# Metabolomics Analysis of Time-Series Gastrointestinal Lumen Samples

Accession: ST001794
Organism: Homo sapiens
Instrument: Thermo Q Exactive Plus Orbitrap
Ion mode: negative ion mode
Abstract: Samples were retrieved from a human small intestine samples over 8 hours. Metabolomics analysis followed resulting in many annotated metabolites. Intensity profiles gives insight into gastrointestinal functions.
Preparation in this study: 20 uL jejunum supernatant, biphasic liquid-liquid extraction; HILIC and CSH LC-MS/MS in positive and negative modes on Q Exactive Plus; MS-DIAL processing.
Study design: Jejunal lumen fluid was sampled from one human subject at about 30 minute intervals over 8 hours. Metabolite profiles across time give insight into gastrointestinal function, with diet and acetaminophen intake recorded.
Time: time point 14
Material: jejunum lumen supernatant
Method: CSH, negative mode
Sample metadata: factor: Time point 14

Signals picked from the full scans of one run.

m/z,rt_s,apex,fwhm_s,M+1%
115.9191,457,1.2e5,6,-
420.3217,457,1.1e5,5,-
500.9149,457,1.1e5,5,-
269.0876,457,1.1e5,13,-
140.9842,457,1.4e5,4,-
394.2618,457,1.3e5,6,-
619.4601,458,2.0e5,6,61
310.9013,458,1.5e5,10,-
659.5192,458,1.0e6,4,42
577.4131,458,2.4e5,15,51
137.0259,458,2.2e5,2,-
709.5881,458,1.9e5,4,-
819.6386,458,1.7e5,5,-
705.5512,458,1.3e5,6,-
753.5459,458,1.3e5,4,-
508.3479,458,1.3e5,4,-
450.3136,458,1.2e5,6,-
344.1345,459,2.2e5,8,-
129.0905,459,1.1e5,2,-
393.2942,459,2.6e5,7,-
434.3369,459,1.5e5,3,-
683.5370,460,8.9e5,4,57
140.9997,460,8.2e5,16,-
491.3579,460,7.6e5,6,33
683.5723,460,6.5e5,4,-
449.3111,460,5.0e5,7,-
693.5660,460,4.2e5,4,-
507.3752,460,2.5e5,3,-
287.9935,460,1.5e5,3,-
795.5930,460,1.5e5,4,46
334.1057,460,1.5e5,7,-
213.1324,460,1.4e5,6,-
116.9269,460,1.4e5,4,-
669.5572,460,1.4e5,4,-
445.3525,460,1.2e5,8,-
220.0191,460,1.2e5,2,-
370.2427,460,1.3e5,4,-
156.9795,461,1.8e5,3,-
148.1116,461,1.7e5,7,-
212.1028,461,1.5e5,2,-
